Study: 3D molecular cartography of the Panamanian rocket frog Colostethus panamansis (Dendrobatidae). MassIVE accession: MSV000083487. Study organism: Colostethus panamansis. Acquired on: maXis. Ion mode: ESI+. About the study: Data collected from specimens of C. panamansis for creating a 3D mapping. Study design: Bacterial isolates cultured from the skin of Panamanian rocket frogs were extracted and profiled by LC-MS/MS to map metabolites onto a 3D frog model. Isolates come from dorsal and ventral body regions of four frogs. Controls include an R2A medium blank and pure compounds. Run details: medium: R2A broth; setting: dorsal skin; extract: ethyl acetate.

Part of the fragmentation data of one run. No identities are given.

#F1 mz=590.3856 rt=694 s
mz 102.074 abund 83
mz 123.079 abund 69
mz 166.145 abund 82
mz 170.130 abund 72
mz 177.116 abund 65
mz 193.085 abund 70
mz 247.206 abund 61
mz 281.989 abund 61
mz 285.105 abund 67
mz 289.173 abund 70
mz 291.083 abund 79
mz 291.226 abund 153
mz 295.199 abund 62
mz 310.314 abund 169
mz 323.334 abund 63
mz 335.256 abund 66
mz 340.980 abund 64
mz 392.306 abund 93
mz 447.252 abund 73
mz 573.398 abund 65
mz 587.549 abund 1000
mz 588.557 abund 586

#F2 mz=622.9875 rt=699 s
mz 247.932 abund 42
mz 289.937 abund 54
mz 309.952 abund 46
mz 319.230 abund 43
mz 331.954 abund 155
mz 333.948 abund 55
mz 351.961 abund 116
mz 352.938 abund 52
mz 353.957 abund 75
mz 354.936 abund 47
mz 373.958 abund 46
mz 393.971 abund 234
mz 411.979 abund 48
mz 413.972 abund 124
mz 415.972 abund 140
mz 455.988 abund 181
mz 475.994 abund 212
mz 477.987 abund 388
mz 540.007 abund 1000
mz 541.007 abund 149
mz 558.015 abund 241
mz 559.024 abund 44

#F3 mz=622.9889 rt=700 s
mz 289.942 abund 50
mz 290.928 abund 57
mz 291.937 abund 61
mz 309.948 abund 72
mz 311.948 abund 65
mz 331.951 abund 92
mz 349.963 abund 56
mz 351.958 abund 67
mz 353.951 abund 59
mz 393.971 abund 193
mz 395.971 abund 62
mz 413.978 abund 171
mz 414.965 abund 65
mz 415.972 abund 138
mz 455.989 abund 248
mz 457.982 abund 49
mz 475.995 abund 218
mz 477.988 abund 409
mz 540.005 abund 1000
mz 541.006 abund 169
mz 558.015 abund 384
mz 559.018 abund 60

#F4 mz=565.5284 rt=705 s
mz 109.099 abund 27
mz 198.148 abund 28
mz 221.113 abund 29
mz 281.295 abund 208
mz 282.278 abund 1000
mz 283.279 abund 161
mz 295.149 abund 37
mz 299.305 abund 246
mz 308.290 abund 31
mz 309.324 abund 114
mz 310.249 abund 32
mz 310.308 abund 952
mz 311.312 abund 260
mz 312.314 abund 59
mz 327.338 abund 195
mz 328.343 abund 70
mz 390.294 abund 78
mz 391.298 abund 33
mz 477.209 abund 34
mz 502.399 abund 29
mz 562.396 abund 65
mz 563.406 abund 40

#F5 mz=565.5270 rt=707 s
mz 97.103 abund 27
mz 131.070 abund 26
mz 229.048 abund 28
mz 235.132 abund 25
mz 251.116 abund 41
mz 281.298 abund 109
mz 282.083 abund 37
mz 282.276 abund 1000
mz 283.281 abund 232
mz 284.287 abund 29
mz 299.302 abund 220
mz 300.308 abund 33
mz 307.230 abund 26
mz 309.324 abund 181
mz 310.309 abund 747
mz 311.314 abund 180
mz 312.319 abund 28
mz 327.340 abund 162
mz 328.341 abund 36
mz 547.407 abund 25
mz 562.407 abund 51
mz 563.397 abund 31

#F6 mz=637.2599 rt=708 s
mz 137.057 abund 31
mz 141.071 abund 34
mz 147.115 abund 74
mz 189.163 abund 44
mz 239.048 abund 62
mz 285.171 abund 26
mz 295.107 abund 33
mz 321.291 abund 30
mz 337.024 abund 371
mz 338.028 abund 72
mz 355.034 abund 52
mz 393.083 abund 243
mz 394.083 abund 64
mz 469.115 abund 54
mz 525.180 abund 341
mz 526.176 abund 99
mz 581.241 abund 1000
mz 582.245 abund 395
mz 583.245 abund 91
mz 634.418 abund 28
mz 635.149 abund 30
mz 635.496 abund 47

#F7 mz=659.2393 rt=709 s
mz 125.056 abund 244
mz 177.114 abund 244
mz 179.071 abund 242
mz 211.095 abund 386
mz 251.128 abund 395
mz 268.123 abund 249
mz 287.098 abund 274
mz 292.203 abund 286
mz 307.149 abund 361
mz 323.186 abund 1000
mz 327.228 abund 304
mz 335.215 abund 295
mz 394.092 abund 352
mz 395.091 abund 269
mz 470.122 abund 244
mz 525.184 abund 244
mz 527.184 abund 617
mz 531.476 abund 249
mz 582.244 abund 694
mz 583.255 abund 660
mz 584.241 abund 286
mz 639.320 abund 596

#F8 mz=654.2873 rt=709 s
mz 147.110 abund 29
mz 181.088 abund 27
mz 189.162 abund 41
mz 239.045 abund 27
mz 267.124 abund 27
mz 323.122 abund 30
mz 337.022 abund 132
mz 338.034 abund 27
mz 379.207 abund 25
mz 393.086 abund 184
mz 394.084 abund 28
mz 469.115 abund 51
mz 525.183 abund 265
mz 526.176 abund 58
mz 581.244 abund 1000
mz 582.248 abund 301
mz 583.248 abund 58
mz 637.305 abund 601
mz 638.309 abund 247
mz 639.310 abund 38
mz 650.453 abund 27
mz 652.472 abund 38

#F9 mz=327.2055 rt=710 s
mz 113.093 abund 548
mz 125.068 abund 457
mz 126.095 abund 416
mz 133.070 abund 447
mz 153.119 abund 411
mz 181.088 abund 381
mz 187.137 abund 497
mz 191.076 abund 401
mz 209.134 abund 406
mz 211.085 abund 437
mz 216.113 abund 523
mz 234.129 abund 406
mz 235.127 abund 406
mz 267.068 abund 518
mz 268.152 abund 442
mz 280.142 abund 630
mz 283.163 abund 462
mz 284.302 abund 437
mz 309.073 abund 381
mz 310.309 abund 442
mz 325.114 abund 360
mz 325.210 abund 1000

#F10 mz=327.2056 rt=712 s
mz 133.059 abund 251
mz 135.115 abund 251
mz 136.134 abund 221
mz 140.103 abund 218
mz 150.076 abund 283
mz 163.151 abund 223
mz 179.138 abund 272
mz 185.070 abund 1000
mz 194.072 abund 237
mz 195.057 abund 308
mz 202.106 abund 248
mz 202.138 abund 223
mz 213.067 abund 531
mz 214.070 abund 253
mz 263.285 abund 264
mz 267.218 abund 218
mz 269.142 abund 259
mz 280.143 abund 899
mz 280.178 abund 313
mz 282.267 abund 218
mz 293.182 abund 346
mz 325.214 abund 618

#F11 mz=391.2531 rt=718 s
mz 95.084 abund 593
mz 97.078 abund 666
mz 109.103 abund 556
mz 111.048 abund 533
mz 135.106 abund 741
mz 149.022 abund 852
mz 150.088 abund 644
mz 197.159 abund 556
mz 223.063 abund 659
mz 239.101 abund 926
mz 255.026 abund 666
mz 348.245 abund 637
mz 372.966 abund 711
mz 389.187 abund 1000
mz 389.261 abund 726

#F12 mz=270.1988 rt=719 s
mz 98.060 abund 51
mz 114.061 abund 43
mz 126.092 abund 43
mz 130.077 abund 45
mz 138.086 abund 60
mz 140.106 abund 155
mz 148.093 abund 41
mz 149.087 abund 48
mz 167.117 abund 287
mz 168.101 abund 495
mz 169.084 abund 70
mz 179.116 abund 83
mz 189.125 abund 56
mz 196.090 abund 48
mz 198.095 abund 44
mz 207.150 abund 211
mz 224.167 abund 43
mz 225.160 abund 1000
mz 226.113 abund 63
mz 226.141 abund 286
mz 226.159 abund 223
mz 227.150 abund 100

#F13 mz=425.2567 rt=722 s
mz 109.026 abund 350
mz 110.101 abund 300
mz 123.043 abund 448
mz 137.127 abund 296
mz 138.012 abund 293
mz 138.103 abund 337
mz 149.024 abund 434
mz 171.015 abund 794
mz 218.074 abund 333
mz 225.110 abund 347
mz 241.114 abund 296
mz 295.163 abund 306
mz 298.160 abund 687
mz 315.126 abund 475
mz 334.134 abund 323
mz 364.229 abund 461
mz 378.224 abund 310
mz 382.232 abund 417
mz 409.268 abund 357
mz 423.239 abund 350
mz 423.278 abund 1000
mz 423.381 abund 353

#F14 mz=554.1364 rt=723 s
mz 207.033 abund 61
mz 223.063 abund 871
mz 224.064 abund 229
mz 225.042 abund 808
mz 226.042 abund 137
mz 227.037 abund 110
mz 266.997 abund 122
mz 268.980 abund 114
mz 281.051 abund 134
mz 285.009 abund 537
mz 286.008 abund 113
mz 287.007 abund 89
mz 299.062 abund 916
mz 300.062 abund 253
mz 301.059 abund 115
mz 303.020 abund 181
mz 355.069 abund 1000
mz 356.071 abund 390
mz 357.069 abund 181
mz 359.027 abund 85
mz 371.100 abund 125
mz 373.083 abund 81

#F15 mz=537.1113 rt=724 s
mz 169.158 abund 22
mz 193.081 abund 30
mz 209.119 abund 27
mz 223.063 abund 75
mz 225.039 abund 94
mz 254.248 abund 45
mz 281.044 abund 37
mz 281.296 abund 149
mz 282.279 abund 1000
mz 283.027 abund 28
mz 283.282 abund 128
mz 285.012 abund 87
mz 285.044 abund 50
mz 299.061 abund 92
mz 299.304 abund 115
mz 300.062 abund 31
mz 310.307 abund 40
mz 325.316 abund 24
mz 351.139 abund 22
mz 355.071 abund 96
mz 373.092 abund 27
mz 461.275 abund 65

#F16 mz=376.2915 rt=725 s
mz 97.065 abund 276
mz 119.089 abund 535
mz 132.081 abund 358
mz 163.101 abund 589
mz 181.081 abund 374
mz 191.070 abund 514
mz 233.194 abund 506
mz 235.091 abund 301
mz 253.200 abund 305
mz 259.121 abund 296
mz 271.201 abund 284
mz 304.200 abund 374
mz 317.206 abund 547
mz 324.172 abund 288
mz 333.169 abund 317
mz 374.299 abund 1000
mz 374.345 abund 301

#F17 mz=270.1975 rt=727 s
mz 97.077 abund 37
mz 121.062 abund 52
mz 123.107 abund 32
mz 126.094 abund 60
mz 128.106 abund 37
mz 139.079 abund 31
mz 140.105 abund 156
mz 141.088 abund 33
mz 167.077 abund 41
mz 167.116 abund 145
mz 168.101 abund 541
mz 169.100 abund 69
mz 181.135 abund 37
mz 196.126 abund 34
mz 207.143 abund 222
mz 224.126 abund 59
mz 225.121 abund 54
mz 225.159 abund 1000
mz 226.141 abund 282
mz 226.163 abund 137
mz 227.143 abund 38
mz 230.133 abund 38

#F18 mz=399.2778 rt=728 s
mz 109.099 abund 611
mz 149.059 abund 1000
mz 191.073 abund 551
mz 193.167 abund 725
mz 199.073 abund 698
mz 200.087 abund 584
mz 204.152 abund 570
mz 206.115 abund 685
mz 209.074 abund 530
mz 237.117 abund 557
mz 239.127 abund 584
mz 249.107 abund 584
mz 263.086 abund 852
mz 278.143 abund 604
mz 279.188 abund 557
mz 291.170 abund 691
mz 308.233 abund 551
mz 336.221 abund 953
mz 338.231 abund 584
mz 343.221 abund 973
mz 381.212 abund 604
mz 397.330 abund 611

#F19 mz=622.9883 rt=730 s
mz 331.950 abund 80
mz 351.962 abund 59
mz 374.977 abund 39
mz 376.315 abund 77
mz 393.972 abund 183
mz 395.965 abund 48
mz 413.976 abund 158
mz 415.970 abund 103
mz 455.983 abund 167
mz 475.994 abund 177
mz 477.987 abund 289
mz 478.997 abund 48
mz 540.007 abund 1000
mz 541.004 abund 47
mz 558.015 abund 316
mz 559.033 abund 52
mz 619.446 abund 48
mz 620.444 abund 50
mz 621.322 abund 40

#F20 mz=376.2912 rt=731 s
mz 99.041 abund 56
mz 141.092 abund 71
mz 149.155 abund 48
mz 161.094 abund 72
mz 161.130 abund 48
mz 175.036 abund 71
mz 183.140 abund 51
mz 189.107 abund 56
mz 230.005 abund 48
mz 241.194 abund 48
mz 265.147 abund 64
mz 275.181 abund 70
mz 319.175 abund 81
mz 374.226 abund 79
mz 374.303 abund 1000

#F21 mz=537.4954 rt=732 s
mz 254.248 abund 50
mz 281.295 abund 178
mz 282.277 abund 1000
mz 283.282 abund 196
mz 299.304 abund 145
mz 300.309 abund 22
mz 310.312 abund 88

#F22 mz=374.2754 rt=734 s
mz 95.087 abund 377
mz 97.068 abund 736
mz 121.105 abund 596
mz 123.082 abund 605
mz 129.055 abund 359
mz 139.108 abund 547
mz 149.044 abund 372
mz 149.131 abund 413
mz 166.167 abund 404
mz 177.129 abund 467
mz 197.144 abund 377
mz 211.024 abund 377
mz 227.023 abund 619
mz 229.001 abund 1000
mz 233.146 abund 390
mz 234.186 abund 368
mz 247.012 abund 713
mz 271.207 abund 534
mz 280.234 abund 363
mz 286.307 abund 372
mz 329.261 abund 395
mz 372.286 abund 570

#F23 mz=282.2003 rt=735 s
mz 110.102 abund 126
mz 134.096 abund 1000
mz 135.100 abund 289
mz 150.063 abund 114
mz 151.147 abund 64
mz 169.123 abund 69
mz 170.097 abund 68
mz 170.115 abund 62
mz 172.087 abund 70
mz 177.136 abund 63
mz 189.129 abund 64
mz 210.127 abund 62
mz 211.133 abund 312
mz 224.141 abund 62
mz 237.055 abund 69
mz 238.111 abund 78
mz 239.077 abund 79
mz 243.128 abund 80
mz 247.169 abund 70
mz 249.184 abund 95
mz 270.157 abund 65
mz 280.233 abund 70

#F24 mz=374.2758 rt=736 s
mz 95.086 abund 466
mz 109.100 abund 529
mz 111.041 abund 431
mz 137.153 abund 441
mz 145.103 abund 1000
mz 147.124 abund 353
mz 149.134 abund 564
mz 158.152 abund 412
mz 159.113 abund 392
mz 160.089 abund 456
mz 216.078 abund 387
mz 217.084 abund 436
mz 224.138 abund 628
mz 227.017 abund 348
mz 244.166 abund 397
mz 270.114 abund 377
mz 271.100 abund 461
mz 276.263 abund 417
mz 290.151 abund 333
mz 313.190 abund 348
mz 317.196 abund 436
mz 359.260 abund 417

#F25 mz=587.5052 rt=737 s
mz 125.060 abund 374
mz 133.089 abund 1000
mz 138.909 abund 416
mz 165.091 abund 424
mz 181.082 abund 576
mz 223.096 abund 479
mz 235.105 abund 513
mz 263.114 abund 385
mz 283.279 abund 397
mz 295.120 abund 397
mz 311.144 abund 420
mz 330.288 abund 389
mz 355.289 abund 385
mz 371.228 abund 700
mz 374.303 abund 556
mz 399.316 abund 405
mz 465.347 abund 397
mz 469.354 abund 405
mz 583.903 abund 486
mz 584.277 abund 529
mz 584.389 abund 572
mz 585.378 abund 412

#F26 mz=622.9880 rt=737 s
mz 125.991 abund 115
mz 311.253 abund 62
mz 329.956 abund 79
mz 331.950 abund 153
mz 333.949 abund 104
mz 351.962 abund 93
mz 391.966 abund 74
mz 393.971 abund 146
mz 411.994 abund 81
mz 413.977 abund 92
mz 415.965 abund 190
mz 455.984 abund 179
mz 457.977 abund 119
mz 475.994 abund 168
mz 477.986 abund 354
mz 478.995 abund 110
mz 494.012 abund 66
mz 540.005 abund 1000
mz 541.002 abund 111
mz 558.017 abund 492
mz 560.527 abund 79
mz 621.417 abund 76

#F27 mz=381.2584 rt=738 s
mz 112.075 abund 181
mz 126.093 abund 216
mz 139.077 abund 131
mz 154.080 abund 138
mz 157.133 abund 130
mz 191.102 abund 132
mz 194.082 abund 169
mz 206.117 abund 134
mz 209.074 abund 153
mz 210.189 abund 170
mz 225.156 abund 126
mz 234.108 abund 329
mz 279.170 abund 149
mz 291.170 abund 882
mz 293.171 abund 145
mz 295.200 abund 198
mz 319.227 abund 129
mz 322.295 abund 122
mz 336.228 abund 1000
mz 337.229 abund 280
mz 379.165 abund 179
mz 379.217 abund 143

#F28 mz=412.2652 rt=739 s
mz 374.300 abund 30
mz 376.317 abund 1000
mz 377.323 abund 200

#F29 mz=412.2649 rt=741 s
mz 376.318 abund 1000
mz 377.320 abund 227

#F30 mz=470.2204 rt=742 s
mz 121.062 abund 76
mz 127.037 abund 85
mz 129.103 abund 55
mz 137.063 abund 62
mz 139.076 abund 74
mz 142.128 abund 93
mz 188.114 abund 57
mz 202.181 abund 71
mz 209.070 abund 72
mz 233.147 abund 57
mz 250.177 abund 69
mz 267.178 abund 68
mz 279.155 abund 64
mz 287.094 abund 60
mz 334.205 abund 81
mz 364.324 abund 57
mz 373.091 abund 65
mz 376.319 abund 1000
mz 377.323 abund 555
mz 433.255 abund 66
mz 467.303 abund 73
mz 467.550 abund 59
